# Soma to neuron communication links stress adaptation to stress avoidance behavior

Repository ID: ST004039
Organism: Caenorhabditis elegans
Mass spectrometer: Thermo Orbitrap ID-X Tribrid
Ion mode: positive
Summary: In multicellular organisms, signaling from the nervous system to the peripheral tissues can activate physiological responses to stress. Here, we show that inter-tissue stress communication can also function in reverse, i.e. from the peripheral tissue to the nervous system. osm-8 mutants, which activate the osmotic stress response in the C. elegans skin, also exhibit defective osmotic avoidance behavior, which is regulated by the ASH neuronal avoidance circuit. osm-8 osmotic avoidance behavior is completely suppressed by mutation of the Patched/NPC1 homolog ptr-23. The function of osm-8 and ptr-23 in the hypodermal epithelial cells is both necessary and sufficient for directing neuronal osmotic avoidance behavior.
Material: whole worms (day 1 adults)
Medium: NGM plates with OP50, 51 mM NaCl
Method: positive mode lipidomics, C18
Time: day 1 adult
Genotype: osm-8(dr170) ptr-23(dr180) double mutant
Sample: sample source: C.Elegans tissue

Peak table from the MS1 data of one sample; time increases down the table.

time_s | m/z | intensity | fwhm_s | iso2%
877 | 418.2799 | 2.2e5 | 21 | -
877 | 360.2018 | 2.0e5 | 23 | -
877 | 374.2174 | 1.9e5 | 59 | -
877 | 466.3010 | 1.5e5 | 23 | -
877 | 875.6848 | 1.5e5 | 6 | -
879 | 772.6213 | 1.3e6 | 8 | -
879 | 332.2068 | 2.8e5 | 27 | -
879 | 635.5440 | 2.2e5 | 6 | -
879 | 746.6057 | 2.2e5 | 8 | -
879 | 820.6556 | 1.5e5 | 6 | -
880 | 646.5404 | 4.7e5 | 8 | -
880 | 825.6211 | 2.7e5 | 9 | -
882 | 696.6494 | 2.8e5 | 8 | -
882 | 530.4779 | 1.8e5 | 6 | -
883 | 800.6553 | 6.0e5 | 8 | -
883 | 887.7215 | 4.2e5 | 12 | 20
885 | 811.6064 | 5.1e5 | 9 | -
885 | 901.7358 | 3.1e5 | 11 | -
885 | 782.5697 | 2.9e5 | 17 | -
885 | 596.5248 | 2.6e5 | 9 | -
885 | 838.5718 | 2.3e5 | 12 | -
885 | 917.7316 | 2.1e5 | 12 | -
886 | 800.5778 | 9.3e5 | 9 | -
886 | 832.6539 | 4.2e5 | 12 | -
886 | 796.5823 | 4.0e5 | 14 | -
886 | 1211.4107 | 2.2e5 | 8 | -
886 | 800.6929 | 2.0e5 | 9 | -
886 | 552.5350 | 1.5e5 | 8 | -
888 | 904.6005 | 1.5e5 | 11 | -
888 | 823.1009 | 1.4e5 | 9 | -
889 | 684.5563 | 3.6e5 | 15 | -
889 | 1491.1569 | 1.4e5 | 6 | -
891 | 497.4566 | 1.1e6 | 8 | -
891 | 542.5145 | 6.8e5 | 8 | -
891 | 690.5432 | 6.3e5 | 8 | -
891 | 514.4831 | 5.0e5 | 8 | -
891 | 742.5745 | 4.3e5 | 9 | -
891 | 838.6314 | 3.2e5 | 9 | -
891 | 555.5096 | 2.7e5 | 6 | -
891 | 512.5031 | 2.0e5 | 17 | -
891 | 746.6061 | 1.8e5 | 9 | -
891 | 584.5616 | 1.5e5 | 6 | -
891 | 658.5409 | 1.4e5 | 11 | -
892 | 511.5086 | 9.4e5 | 8 | 9
892 | 686.6295 | 9.4e5 | 6 | -
892 | 770.6057 | 6.6e5 | 8 | -
892 | 663.5536 | 6.2e5 | 6 | -
892 | 699.6248 | 4.0e5 | 6 | -
892 | 738.5407 | 1.8e5 | 9 | -
892 | 955.6958 | 1.5e5 | 6 | -
892 | 641.5718 | 1.4e5 | 6 | -
894 | 764.5577 | 1.4e6 | 8 | -
894 | 762.5668 | 1.0e6 | 6 | -
894 | 706.5384 | 4.0e5 | 8 | -
894 | 783.5719 | 1.6e5 | 18 | -
894 | 747.6373 | 1.4e5 | 8 | -
894 | 294.1912 | 1.4e5 | 29 | -
895 | 728.6398 | 4.2e5 | 8 | -
895 | 714.6246 | 3.9e5 | 8 | -
895 | 1455.1601 | 3.7e5 | 8 | -
895 | 1333.0801 | 3.3e5 | 6 | -
895 | 676.5277 | 3.0e5 | 8 | -
895 | 693.5067 | 2.7e5 | 6 | -
895 | 432.2592 | 2.0e5 | 32 | -
895 | 322.1861 | 1.6e5 | 266 | -
895 | 466.4616 | 1.4e5 | 6 | -
897 | 790.5959 | 1.5e6 | 9 | 13
897 | 655.5509 | 1.3e6 | 8 | -
897 | 759.5727 | 1.2e6 | 9 | -
897 | 483.4772 | 1.2e6 | 8 | -
897 | 756.6711 | 9.1e5 | 8 | -
897 | 698.5929 | 8.0e5 | 8 | -
897 | 1328.1245 | 6.9e5 | 6 | -
897 | 807.6221 | 5.9e5 | 8 | -
897 | 796.6211 | 5.4e5 | 9 | 27
897 | 754.5358 | 3.7e5 | 9 | -
897 | 812.5783 | 2.5e5 | 9 | -
897 | 813.6196 | 2.3e5 | 14 | -
897 | 402.2487 | 2.2e5 | 29 | -
897 | 1465.1031 | 2.0e5 | 6 | -
897 | 877.7000 | 1.7e5 | 8 | -
897 | 257.1384 | 1.6e5 | 246 | -
898 | 789.6476 | 8.5e5 | 9 | -
898 | 778.5955 | 7.1e5 | 9 | -
898 | 422.3993 | 6.7e5 | 8 | -
898 | 835.6536 | 6.3e5 | 8 | -
898 | 787.6655 | 5.9e5 | 8 | -
898 | 537.5354 | 5.4e5 | 9 | -
898 | 750.5586 | 3.5e5 | 26 | -
898 | 525.5604 | 2.8e5 | 8 | -
898 | 809.6476 | 2.6e5 | 8 | -
898 | 462.3062 | 2.4e5 | 27 | -
898 | 489.5394 | 2.3e5 | 6 | -
898 | 804.6920 | 1.9e5 | 6 | -
898 | 657.6028 | 1.5e5 | 6 | -
900 | 346.2225 | 4.5e5 | 30 | -
900 | 582.5933 | 3.8e5 | 9 | -
900 | 306.1912 | 2.6e5 | 30 | -
900 | 388.2331 | 2.0e5 | 67 | -
900 | 750.5401 | 1.9e5 | 12 | -
900 | 1460.1053 | 1.8e5 | 6 | -
900 | 787.6319 | 1.7e5 | 8 | -
900 | 430.2800 | 1.5e5 | 30 | -
900 | 595.5886 | 1.4e5 | 8 | -
901 | 634.5407 | 7.3e5 | 11 | -
901 | 740.5591 | 5.9e5 | 20 | -
901 | 850.6320 | 3.5e5 | 9 | -
901 | 464.2854 | 2.8e5 | 29 | -
901 | 392.2644 | 2.8e5 | 27 | -
901 | 662.5723 | 1.6e5 | 6 | -
901 | 639.4958 | 1.4e5 | 9 | -
903 | 792.5512 | 2.3e5 | 8 | -
903 | 476.2854 | 2.1e5 | 30 | -
903 | 614.5720 | 2.0e5 | 8 | -
903 | 316.1755 | 1.8e5 | 151 | -
903 | 506.3324 | 1.6e5 | 29 | -
903 | 466.3010 | 1.4e5 | 29 | -
905 | 786.6007 | 1.3e6 | 8 | -
905 | 781.6192 | 4.5e5 | 8 | -
905 | 651.4960 | 2.4e5 | 9 | -
905 | 844.6536 | 2.1e5 | 6 | -
905 | 808.5832 | 1.9e5 | 8 | -
906 | 646.5406 | 1.4e6 | 9 | 10
906 | 836.6136 | 5.1e5 | 9 | -
906 | 848.6137 | 5.0e5 | 9 | -
906 | 872.6844 | 3.9e5 | 6 | -
906 | 596.5250 | 3.9e5 | 8 | -
906 | 721.5070 | 3.8e5 | 18 | -
906 | 884.6854 | 3.4e5 | 9 | -
906 | 810.6362 | 2.7e5 | 8 | -
906 | 674.5717 | 2.3e5 | 11 | -
906 | 751.5622 | 2.0e5 | 26 | -
908 | 708.5116 | 6.2e5 | 26 | 11
908 | 406.2800 | 2.0e5 | 27 | -
908 | 764.5753 | 1.6e5 | 15 | -
908 | 504.3167 | 1.4e5 | 32 | -
909 | 792.6672 | 1.6e6 | 8 | -
909 | 838.6323 | 6.2e5 | 9 | 12
909 | 408.2592 | 4.1e5 | 27 | -
909 | 352.2330 | 2.6e5 | 26 | -
909 | 802.7131 | 2.3e5 | 6 | -
909 | 376.2694 | 1.5e5 | 27 | -
909 | 688.5874 | 1.5e5 | 15 | -
911 | 774.5408 | 4.3e5 | 6 | -
911 | 478.3891 | 3.7e5 | 27 | -
911 | 418.2800 | 2.3e5 | 27 | -
911 | 438.2697 | 2.0e5 | 29 | -
911 | 416.2644 | 1.6e5 | 32 | -
911 | 424.2542 | 1.4e5 | 27 | -
911 | 362.2538 | 1.4e5 | 29 | -
912 | 720.5540 | 1.5e6 | 8 | 11
912 | 436.3422 | 1.3e6 | 27 | -
912 | 674.6293 | 1.1e6 | 8 | -
912 | 525.5607 | 8.0e5 | 8 | -
912 | 679.5847 | 5.7e5 | 6 | -
912 | 413.2662 | 4.8e5 | 29 | -
912 | 657.6029 | 4.0e5 | 8 | -
912 | 622.5406 | 3.7e5 | 9 | -
912 | 702.6608 | 3.5e5 | 6 | -
912 | 489.5395 | 3.1e5 | 6 | -
912 | 320.2068 | 2.5e5 | 30 | -
912 | 462.2698 | 2.2e5 | 32 | -
912 | 422.2749 | 1.9e5 | 26 | -
912 | 404.2280 | 1.9e5 | 36 | -
912 | 764.5561 | 1.7e5 | 6 | -
914 | 782.5701 | 3.6e5 | 8 | -
914 | 678.5434 | 2.5e5 | 8 | -
914 | 821.6752 | 2.3e5 | 8 | -
914 | 700.6083 | 2.2e5 | 8 | -
914 | 830.6728 | 1.7e5 | 9 | -
914 | 793.6321 | 1.5e5 | 8 | -
915 | 660.5564 | 1.1e6 | 14 | -
915 | 744.5538 | 7.1e5 | 9 | -
915 | 766.5750 | 4.0e5 | 9 | -
917 | 811.6295 | 1.4e6 | 11 | 14
917 | 872.6842 | 5.6e5 | 8 | 17
917 | 684.2029 | 5.3e5 | 6 | 40
917 | 789.6857 | 4.6e5 | 8 | -
917 | 789.5996 | 4.1e5 | 8 | -
917 | 780.5510 | 3.4e5 | 11 | -
917 | 758.6052 | 2.8e5 | 9 | -
917 | 1488.1358 | 1.8e5 | 6 | -
917 | 1462.1200 | 1.5e5 | 11 | -
918 | 847.7005 | 4.9e5 | 9 | -
918 | 1490.1127 | 3.9e5 | 8 | 39
918 | 754.6187 | 3.0e5 | 8 | -
918 | 820.6531 | 2.0e5 | 8 | -
920 | 788.6641 | 1.9e5 | 9 | -
920 | 788.5774 | 1.9e5 | 8 | -
921 | 810.5979 | 1.3e6 | 11 | 14
921 | 850.6314 | 1.2e6 | 9 | 13
921 | 702.5436 | 5.6e5 | 8 | -
921 | 796.6211 | 4.7e5 | 9 | 15
921 | 754.5358 | 2.5e5 | 8 | -
924 | 646.5406 | 1.5e6 | 8 | -
924 | 759.6371 | 6.2e5 | 9 | -
924 | 672.5564 | 3.2e5 | 9 | -
924 | 651.4962 | 2.2e5 | 8 | -
926 | 717.5906 | 4.2e5 | 8 | -
926 | 674.5725 | 2.3e5 | 6 | -
926 | 726.5410 | 1.8e5 | 6 | -
927 | 770.5694 | 5.6e5 | 8 | -
927 | 1432.1104 | 2.7e5 | 6 | -
927 | 394.2435 | 1.4e5 | 283 | -
929 | 1456.1105 | 1.2e6 | 6 | 48
929 | 750.5402 | 8.9e5 | 9 | -
929 | 738.5667 | 6.1e5 | 6 | 32
929 | 650.5720 | 3.3e5 | 8 | -
929 | 815.6626 | 3.3e5 | 8 | -
929 | 901.7114 | 2.6e5 | 21 | -
929 | 766.5981 | 2.4e5 | 6 | -
929 | 709.5149 | 2.0e5 | 87 | -
929 | 1486.1209 | 1.8e5 | 8 | -
929 | 829.6786 | 1.6e5 | 8 | -
930 | 720.5538 | 7.0e5 | 8 | -
930 | 627.4960 | 3.0e5 | 8 | -
930 | 628.4995 | 2.2e5 | 18 | -
932 | 390.2487 | 4.3e5 | 87 | -
932 | 464.2853 | 2.9e5 | 35 | -
932 | 300.1806 | 1.8e5 | 87 | -
932 | 849.7132 | 1.6e5 | 6 | -
932 | 363.2208 | 1.6e5 | 33 | -
932 | 358.2225 | 1.5e5 | 87 | -
933 | 730.6555 | 1.6e6 | 8 | 13
933 | 758.6866 | 1.4e6 | 8 | 14
933 | 716.5590 | 7.8e5 | 8 | -
933 | 771.6819 | 4.5e5 | 8 | -
933 | 686.5719 | 4.1e5 | 8 | -
933 | 786.6369 | 3.3e5 | 8 | -
933 | 316.2119 | 2.5e5 | 123 | -
935 | 756.5904 | 7.2e5 | 12 | -
935 | 735.6109 | 5.3e5 | 6 | -
935 | 838.6323 | 5.0e5 | 8 | -
935 | 840.6477 | 4.1e5 | 9 | -
935 | 708.5116 | 4.0e5 | 33 | -
935 | 584.5249 | 3.6e5 | 11 | -
935 | 334.2225 | 3.3e5 | 71 | -
935 | 713.6290 | 3.1e5 | 6 | -
935 | 589.4801 | 2.2e5 | 12 | -
936 | 784.5850 | 1.1e6 | 8 | -
936 | 760.6214 | 9.8e5 | 9 | 13
936 | 836.6135 | 4.6e5 | 15 | -
936 | 766.5742 | 4.3e5 | 9 | -
938 | 747.6010 | 1.2e6 | 8 | 12
938 | 796.5848 | 1.1e6 | 8 | -
938 | 420.2592 | 4.1e5 | 284 | -
938 | 700.5512 | 1.6e5 | 6 | -
939 | 610.5405 | 5.2e5 | 9 | -
939 | 768.5904 | 4.9e5 | 9 | -
939 | 346.2224 | 4.8e5 | 88 | -
939 | 634.5406 | 2.2e5 | 8 | -
939 | 450.3062 | 1.8e5 | 46 | -
941 | 660.5562 | 1.6e6 | 8 | 12
941 | 798.6369 | 5.3e5 | 11 | -
941 | 350.2174 | 4.0e5 | 73 | -
941 | 688.5876 | 3.5e5 | 9 | -
941 | 665.5115 | 3.3e5 | 8 | -
941 | 352.2330 | 3.2e5 | 27 | -
941 | 392.2644 | 3.2e5 | 33 | -
941 | 348.2381 | 2.8e5 | 35 | -
941 | 304.2119 | 1.6e5 | 29 | -
943 | 700.5875 | 8.4e5 | 8 | 12
943 | 852.6472 | 5.2e5 | 8 | -
943 | 744.5904 | 2.1e5 | 6 | -
944 | 677.5113 | 7.5e5 | 8 | -
944 | 969.7113 | 5.0e5 | 6 | -
944 | 288.1806 | 2.0e5 | 111 | -
944 | 490.3010 | 1.5e5 | 318 | -
944 | 492.2802 | 1.5e5 | 36 | -
946 | 752.5560 | 1.1e6 | 9 | -
946 | 764.5813 | 4.6e5 | 8 | -
946 | 817.6790 | 3.4e5 | 8 | -
946 | 494.4931 | 2.4e5 | 6 | -
946 | 792.6125 | 2.0e5 | 6 | -
946 | 831.6947 | 1.9e5 | 8 | -
946 | 408.2228 | 1.6e5 | 126 | -
947 | 1476.1366 | 1.2e6 | 8 | 47
947 | 761.6527 | 7.1e5 | 9 | -
947 | 720.5539 | 4.1e5 | 8 | -
949 | 808.5849 | 7.8e5 | 8 | -
949 | 596.5613 | 7.7e5 | 9 | -
949 | 1492.1302 | 7.2e5 | 8 | 54
949 | 578.5505 | 4.9e5 | 6 | -
949 | 1446.1258 | 3.4e5 | 6 | -
949 | 623.5245 | 1.8e5 | 6 | -
949 | 903.7264 | 1.6e5 | 21 | -
949 | 301.1646 | 1.5e5 | 179 | -
950 | 1462.1188 | 6.7e5 | 5 | 41
950 | 768.5511 | 6.0e5 | 9 | -
950 | 826.6313 | 3.9e5 | 8 | -
950 | 738.5404 | 2.6e5 | 9 | -
950 | 686.5930 | 2.5e5 | 9 | -
950 | 690.5428 | 1.5e5 | 6 | -
950 | 860.6845 | 1.4e5 | 14 | -
952 | 834.6699 | 3.0e5 | 8 | -
952 | 798.5986 | 2.3e5 | 9 | -
953 | 784.5849 | 5.9e5 | 8 | -
953 | 658.5616 | 3.2e5 | 11 | -
953 | 776.5562 | 2.8e5 | 8 | -
953 | 1470.1259 | 2.5e5 | 6 | -
955 | 836.6135 | 1.2e6 | 8 | 16
955 | 791.6639 | 6.8e5 | 8 | -
955 | 648.5563 | 6.6e5 | 15 | -
955 | 844.6895 | 2.8e5 | 8 | -
956 | 831.7064 | 6.9e5 | 6 | -
956 | 760.6212 | 6.3e5 | 9 | 18
956 | 773.6900 | 4.6e5 | 8 | -
956 | 773.6989 | 3.5e5 | 6 | -
956 | 1489.2034 | 1.9e5 | 6 | -
958 | 610.5406 | 4.7e5 | 9 | -
959 | 828.6475 | 6.8e5 | 14 | 16
959 | 664.5876 | 5.0e5 | 6 | -
959 | 700.6448 | 4.8e5 | 6 | -
959 | 1492.2244 | 4.0e5 | 6 | -
959 | 852.6472 | 3.4e5 | 6 | -
959 | 641.5116 | 3.3e5 | 9 | -
959 | 283.1542 | 1.8e5 | 196 | -
959 | 535.5450 | 1.6e5 | 6 | -
961 | 755.6506 | 1.1e6 | 6 | -
961 | 766.5736 | 9.5e5 | 6 | -
961 | 784.7022 | 5.3e5 | 6 | -
961 | 740.6400 | 5.2e5 | 6 | -
961 | 344.2068 | 2.1e5 | 231 | -
962 | 764.5817 | 5.8e5 | 8 | -
962 | 796.5852 | 5.8e5 | 8 | -
962 | 433.4767 | 4.0e5 | 6 | -
962 | 670.6341 | 3.4e5 | 6 | -
962 | 493.4980 | 2.9e5 | 6 | -
962 | 943.7226 | 1.8e5 | 6 | -
964 | 835.6898 | 1.2e6 | 8 | 13
964 | 556.5664 | 6.2e5 | 8 | -
964 | 598.5406 | 4.0e5 | 8 | -
964 | 792.6133 | 2.6e5 | 6 | -
965 | 525.5605 | 4.0e5 | 6 | -
965 | 672.6505 | 3.7e5 | 5 | -
965 | 684.6133 | 2.5e5 | 6 | -
965 | 655.6236 | 1.7e5 | 6 | -
965 | 480.2802 | 1.7e5 | 33 | -
967 | 691.5846 | 1.4e6 | 6 | -
967 | 808.6270 | 9.1e5 | 9 | 14
967 | 831.7031 | 9.0e5 | 8 | -
967 | 756.7074 | 9.0e5 | 6 | -
967 | 712.6451 | 8.9e5 | 6 | -
967 | 497.5292 | 5.9e5 | 6 | -
967 | 461.5081 | 3.4e5 | 6 | -
967 | 770.7230 | 2.9e5 | 8 | -
967 | 624.5926 | 2.3e5 | 8 | -
967 | 728.6765 | 2.0e5 | 9 | -
967 | 434.2384 | 1.9e5 | 129 | -
967 | 285.1697 | 1.5e5 | 128 | -
967 | 803.6132 | 1.4e5 | 6 | -
967 | 410.2385 | 1.4e5 | 91 | -
968 | 864.6473 | 1.5e6 | 6 | 15
968 | 776.6161 | 1.4e6 | 9 | 17
968 | 825.6451 | 4.4e5 | 9 | -
968 | 1142.6451 | 2.9e5 | 11 | 54
968 | 1434.1245 | 2.1e5 | 6 | 87
970 | 857.6823 | 5.4e5 | 8 | -
970 | 885.7135 | 5.3e5 | 6 | -
970 | 772.6656 | 4.5e5 | 8 | -
970 | 800.6971 | 3.9e5 | 6 | -
970 | 738.5407 | 3.1e5 | 6 | -
970 | 813.6924 | 2.5e5 | 6 | -
970 | 1170.6769 | 1.9e5 | 9 | 60
973 | 840.6477 | 6.5e5 | 9 | 14
973 | 611.5440 | 6.4e5 | 6 | -
973 | 686.5719 | 6.1e5 | 8 | -
973 | 615.4969 | 3.8e5 | 6 | -
973 | 638.5725 | 2.8e5 | 6 | -
973 | 325.2736 | 2.1e5 | 6 | -
973 | 450.2697 | 1.7e5 | 211 | -
974 | 741.5544 | 1.5e6 | 6 | 27
974 | 406.2435 | 5.2e5 | 269 | -
974 | 784.5850 | 3.9e5 | 6 | -
974 | 681.4843 | 2.9e5 | 12 | -
974 | 643.5297 | 2.8e5 | 6 | -
974 | 341.3048 | 2.5e5 | 8 | -
974 | 701.5828 | 2.1e5 | 6 | -
976 | 734.5695 | 1.4e6 | 8 | 12
976 | 658.5617 | 2.4e5 | 6 | -
976 | 794.5666 | 2.1e5 | 9 | -
976 | 959.7173 | 2.0e5 | 12 | -
977 | 818.6713 | 1.5e6 | 8 | 14
977 | 760.5850 | 1.4e6 | 8 | -
977 | 686.6292 | 9.2e5 | 6 | -
977 | 691.5842 | 3.6e5 | 6 | -
977 | 768.5913 | 3.1e5 | 9 | -
979 | 966.7717 | 5.3e5 | 6 | -
979 | 704.5597 | 4.8e5 | 8 | -
979 | 800.6527 | 3.8e5 | 8 | -
979 | 575.5031 | 2.7e5 | 11 | -
979 | 857.6711 | 2.1e5 | 8 | -
979 | 770.6057 | 1.9e5 | 6 | -
979 | 758.6059 | 1.6e5 | 6 | -
979 | 945.7378 | 1.6e5 | 6 | -
980 | 610.5403 | 1.6e6 | 14 | -
980 | 633.6157 | 1.0e6 | 6 | -
980 | 790.6321 | 4.0e5 | 8 | -
980 | 299.2579 | 2.7e5 | 8 | -
980 | 831.6942 | 2.7e5 | 8 | -
